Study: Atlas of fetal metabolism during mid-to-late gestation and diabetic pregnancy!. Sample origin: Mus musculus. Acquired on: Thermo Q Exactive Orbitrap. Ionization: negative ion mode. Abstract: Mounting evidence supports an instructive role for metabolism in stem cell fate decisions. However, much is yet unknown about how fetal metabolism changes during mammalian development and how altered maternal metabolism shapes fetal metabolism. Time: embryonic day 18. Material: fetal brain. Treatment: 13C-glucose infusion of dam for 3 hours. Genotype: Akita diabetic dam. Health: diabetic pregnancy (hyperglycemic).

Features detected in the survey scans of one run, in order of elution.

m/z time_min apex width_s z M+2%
316.083 8.01 4.0e4 15 - -
374.085 8.01 2.5e4 31 - -
130.089 8.01 2.4e4 19 - -
272.053 8.06 2.3e5 22 - -
334.124 8.06 2.1e5 19 - -
315.095 8.06 1.9e5 22 1 14
132.034 8.06 8.9e4 22 - -
382.099 8.06 8.8e4 19 - -
70.028 8.06 2.5e4 19 - -
166.028 8.11 2.2e5 22 - -
178.053 8.11 2.1e5 25 - -
532.153 8.11 1.2e5 13 - -
71.012 8.11 9.7e4 22 - -
116.006 8.11 6.4e4 28 - -
185.027 8.11 4.8e4 61 - -
343.075 8.11 4.6e4 19 - -
301.064 8.11 3.7e4 13 - -
379.087 8.11 2.8e4 16 - -
290.099 8.11 2.7e4 13 - -
143.070 8.11 2.5e4 60 - -
196.021 8.17 1.8e5 25 - -
371.069 8.17 1.3e5 16 - -
174.074 8.17 1.2e5 28 - -
132.012 8.17 1.0e5 22 - -
329.059 8.17 1.0e5 19 - -
131.033 8.17 9.4e4 25 - -
116.045 8.17 7.2e4 19 - -
283.097 8.17 6.4e4 22 - -
133.026 8.17 5.1e4 19 - -
385.128 8.17 4.5e4 12 - -
132.008 8.17 3.2e4 22 - -
269.088 8.17 2.6e4 22 - -
157.060 8.17 2.3e4 28 - -
273.037 8.22 2.3e5 38 - -
174.007 8.22 2.3e5 28 - -
154.011 8.22 1.1e5 19 1 -
132.045 8.22 9.5e4 22 - -
662.146 8.22 9.3e4 13 - -
96.976 8.22 9.2e4 65 - -
397.129 8.22 7.9e4 25 - -
620.136 8.22 7.5e4 16 - -
368.035 8.22 6.6e4 16 - -
162.039 8.22 6.0e4 35 - -
529.119 8.22 5.7e4 13 - -
236.076 8.22 4.2e4 22 - -
182.997 8.22 4.0e4 55 - -
304.077 8.22 3.5e4 25 - -
281.267 8.22 2.7e4 28 - -
182.990 8.27 1.4e5 66 - -
549.099 8.27 9.9e4 19 - -
659.112 8.27 9.6e4 16 - -
354.071 8.27 9.5e4 16 - -
307.053 8.27 8.3e4 12 - -
478.089 8.27 6.8e4 16 - -
558.062 8.27 5.4e4 16 - -
191.009 8.27 4.5e4 25 - -
260.023 8.27 4.1e4 19 - -
326.025 8.27 4.0e4 12 - -
670.165 8.27 3.9e4 16 - -
94.991 8.27 3.8e4 38 - -
308.098 8.27 2.7e4 12 - -
123.901 8.27 2.1e4 44 - -
429.057 8.32 2.0e5 19 1 -
346.030 8.32 1.3e5 16 - -
192.987 8.32 1.2e5 16 - -
119.024 8.32 1.1e5 10 - -
248.983 8.32 8.7e4 19 - -
162.022 8.32 4.5e4 22 - -
182.929 8.32 4.5e4 73 - -
206.012 8.32 4.1e4 13 - -
194.011 8.32 3.9e4 13 - -
191.026 8.32 3.5e4 13 - -
274.980 8.32 2.7e4 13 - -
247.048 8.32 2.7e4 16 - -
296.020 8.32 2.4e4 12 - -
105.934 8.32 2.3e4 60 - -
230.985 8.32 1.9e4 38 - -
366.042 8.37 2.2e5 19 - -
182.955 8.37 1.2e5 52 - -
150.993 8.37 1.1e5 25 - -
229.082 8.37 9.7e4 22 - -
498.075 8.37 8.7e4 13 - -
427.052 8.37 7.7e4 16 - -
203.066 8.37 7.1e4 19 - -
367.051 8.37 6.4e4 31 - -
193.024 8.37 6.4e4 52 - -
341.108 8.37 6.3e4 31 - -
172.957 8.37 6.1e4 44 - -
224.022 8.37 5.5e4 16 - -
385.062 8.37 5.2e4 31 - -
409.042 8.37 5.1e4 22 - -
191.047 8.37 4.9e4 25 - -
147.075 8.37 4.2e4 28 - -
355.051 8.37 4.1e4 19 - -
337.040 8.37 3.1e4 19 - -
212.962 8.37 2.3e4 13 - -
129.034 8.37 2.2e4 25 - -
190.992 8.37 2.2e4 22 - -
198.953 8.37 2.0e4 13 - -
128.979 8.37 1.4e4 31 - -
495.041 8.43 2.3e5 16 1 -
258.038 8.43 1.8e5 22 - -
313.003 8.43 7.7e4 25 - -
390.980 8.43 6.9e4 22 - -
345.009 8.43 6.2e4 13 - -
326.037 8.43 6.0e4 16 - -
362.031 8.43 4.1e4 16 - -
191.090 8.43 3.9e4 22 - -
372.970 8.43 3.7e4 22 - -
382.995 8.43 3.7e4 28 - -
294.993 8.43 3.7e4 25 - -
280.022 8.43 3.7e4 16 - -
317.109 8.43 3.5e4 16 - -
364.984 8.43 3.1e4 28 - -
144.005 8.43 2.9e4 25 - -
425.037 8.43 2.9e4 13 - -
130.997 8.43 2.8e4 47 - -
122.966 8.43 1.8e4 13 - -
448.003 8.48 2.3e5 16 - -
298.023 8.48 2.1e5 41 1 -
316.033 8.48 1.6e5 19 - -
379.027 8.48 1.6e5 16 1 -
628.055 8.48 1.4e5 16 - -
171.040 8.48 1.3e5 22 - -
130.021 8.48 1.2e5 41 - -
750.056 8.48 9.7e4 12 - -
319.042 8.48 8.8e4 16 - -
598.034 8.48 8.7e4 12 - -
531.049 8.48 5.3e4 12 - -
401.005 8.48 4.8e4 16 - -
305.543 8.48 4.6e4 12 - -
302.996 8.48 4.1e4 16 - -
191.996 8.48 4.0e4 19 - -
117.013 8.48 3.9e4 12 - -
111.018 8.48 3.8e4 28 - -
190.989 8.48 3.7e4 41 - -
279.035 8.48 2.6e4 19 - -
74.992 8.48 2.6e4 31 - -
166.021 8.48 2.2e4 41 - -
365.052 8.48 2.2e4 19 - -
129.002 8.48 2.0e4 28 - -
200.002 8.48 1.8e4 31 - -
88.003 8.48 1.5e4 28 - -
281.248 8.48 1.4e4 28 - -
611.089 8.53 2.3e5 16 - -
290.967 8.53 1.8e5 19 - -
853.049 8.53 1.7e5 12 - -
99.007 8.53 1.6e5 28 - -
361.017 8.53 1.5e5 16 - -
182.955 8.53 1.3e5 69 - -
503.998 8.53 1.2e5 19 - -
168.990 8.53 1.2e5 19 - -
430.034 8.53 1.1e5 19 - -
117.031 8.53 9.2e4 16 - -
117.004 8.53 8.9e4 19 - -
121.031 8.53 8.1e4 16 - -
425.789 8.53 7.7e4 22 - -
116.984 8.53 6.7e4 19 - -
74.031 8.53 6.4e4 19 - -
189.050 8.53 6.2e4 22 - -
117.014 8.53 5.6e4 16 - -
117.022 8.53 5.4e4 13 - -
312.025 8.53 5.1e4 19 - -
166.013 8.53 4.4e4 19 - -
616.148 8.53 4.2e4 16 - -
251.003 8.53 4.0e4 19 - -
339.056 8.53 3.8e4 19 - -
182.946 8.53 3.7e4 35 - -
151.042 8.53 3.2e4 22 - -
357.067 8.53 3.0e4 16 - -
178.071 8.53 2.9e4 12 - -
117.001 8.53 2.8e4 16 - -
404.059 8.53 2.5e4 28 - -
171.101 8.53 2.4e4 44 - -
274.041 8.53 2.1e4 28 - -
126.029 8.53 1.5e4 25 - -
190.017 8.58 2.3e5 31 - -
73.028 8.58 2.0e5 22 - -
464.046 8.58 1.5e5 19 - -
212.506 8.58 1.4e5 19 - -
589.023 8.58 1.1e5 13 - -
425.997 8.58 7.7e4 22 - -
447.990 8.58 7.7e4 19 - -
730.040 8.58 6.8e4 12 - -
115.049 8.58 6.5e4 28 - -
147.009 8.58 6.4e4 22 - -
426.109 8.58 5.9e4 13 - -
426.259 8.58 5.0e4 22 - -
106.506 8.58 4.3e4 19 - -
202.071 8.58 4.2e4 28 - -
182.979 8.58 4.1e4 19 - -
131.025 8.58 4.1e4 22 - -
286.033 8.58 4.0e4 16 - -
426.059 8.58 3.9e4 16 - -
184.953 8.58 3.6e4 19 - -
100.011 8.58 3.2e4 16 - -
75.035 8.58 3.1e4 13 - -
275.044 8.58 2.3e4 13 - -
146.026 8.58 1.6e4 13 - -
173.044 8.58 1.6e4 35 - -
